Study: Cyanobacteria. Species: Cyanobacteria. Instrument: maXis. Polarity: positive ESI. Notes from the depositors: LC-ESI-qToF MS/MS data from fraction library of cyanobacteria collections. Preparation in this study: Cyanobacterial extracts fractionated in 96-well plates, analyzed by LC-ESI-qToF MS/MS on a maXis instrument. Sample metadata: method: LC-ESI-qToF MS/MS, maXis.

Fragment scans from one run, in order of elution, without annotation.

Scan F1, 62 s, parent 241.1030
96.951 | 7
132.934 | 5
147.930 | 6
162.934 | 8
162.973 | 100
164.970 | 7
170.944 | 5
177.128 | 7
180.981 | 14
181.986 | 6
208.940 | 5
223.164 | 5

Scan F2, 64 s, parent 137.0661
50.976 | 9
90.983 | 8
97.993 | 43
106.998 | 100
107.987 | 9
109.013 | 9
110.008 | 8
110.993 | 9
114.989 | 9
116.005 | 68
118.989 | 9
125.009 | 14
128.012 | 9
133.031 | 9

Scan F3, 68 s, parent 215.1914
91.979 | 9
97.993 | 27
106.998 | 35
116.005 | 21
116.990 | 8
137.000 | 100
137.997 | 21
138.996 | 18
146.006 | 55
147.004 | 23
148.004 | 16
157.976 | 10
176.008 | 21
188.991 | 9

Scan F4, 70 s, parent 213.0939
60.899 | 8
97.992 | 19
98.991 | 8
106.997 | 17
116.005 | 14
136.999 | 100
137.065 | 7
137.996 | 12
146.005 | 60
147.008 | 7
155.013 | 9
176.006 | 13
177.004 | 8
188.024 | 7

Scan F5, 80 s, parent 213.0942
97.993 | 21
106.999 | 21
116.003 | 20
123.076 | 6
135.051 | 8
136.965 | 7
137.000 | 100
137.999 | 21
146.006 | 68
147.000 | 9
158.971 | 9
164.962 | 8
173.931 | 7
176.007 | 37

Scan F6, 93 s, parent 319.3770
57.947 | 8
66.089 | 7
162.971 | 100
163.978 | 8
164.969 | 9
180.983 | 39
192.959 | 6
208.954 | 8
224.146 | 7
239.956 | 7
240.986 | 62
243.986 | 7
299.911 | 7
317.210 | 7

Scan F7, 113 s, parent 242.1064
92.065 | 5
113.059 | 5
134.942 | 5
142.018 | 5
149.968 | 5
162.973 | 100
163.977 | 15
166.994 | 10
175.074 | 5
180.983 | 26
184.973 | 6
202.927 | 11
226.182 | 5
227.162 | 6

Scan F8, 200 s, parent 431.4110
144.048 | 22
145.103 | 22
181.080 | 24
219.178 | 22
234.167 | 25
271.130 | 37
299.128 | 23
301.142 | 36
354.230 | 23
385.161 | 100
387.177 | 38
389.007 | 25
415.201 | 27
429.185 | 33

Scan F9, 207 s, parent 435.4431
231.041 | 12
235.091 | 17
275.165 | 18
294.119 | 12
301.141 | 14
312.054 | 12
333.151 | 15
335.902 | 12
349.166 | 18
362.123 | 18
387.177 | 20
389.193 | 15
417.221 | 17
433.220 | 100

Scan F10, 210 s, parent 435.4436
205.078 | 14
208.096 | 18
281.095 | 11
301.142 | 15
302.142 | 13
303.158 | 12
347.144 | 14
354.136 | 13
359.144 | 11
387.173 | 19
389.191 | 20
417.224 | 15
433.219 | 100
433.264 | 29

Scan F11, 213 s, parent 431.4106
193.080 | 48
219.098 | 51
226.946 | 55
250.122 | 58
299.127 | 82
331.147 | 72
333.176 | 70
352.106 | 48
353.070 | 48
385.163 | 70
387.176 | 93
413.196 | 100
415.218 | 48
417.224 | 71

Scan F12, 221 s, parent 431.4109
167.066 | 19
261.111 | 18
263.120 | 19
299.124 | 71
300.124 | 31
301.143 | 29
331.150 | 74
332.158 | 19
345.167 | 25
371.183 | 19
385.162 | 100
386.165 | 54
413.188 | 22
429.187 | 54
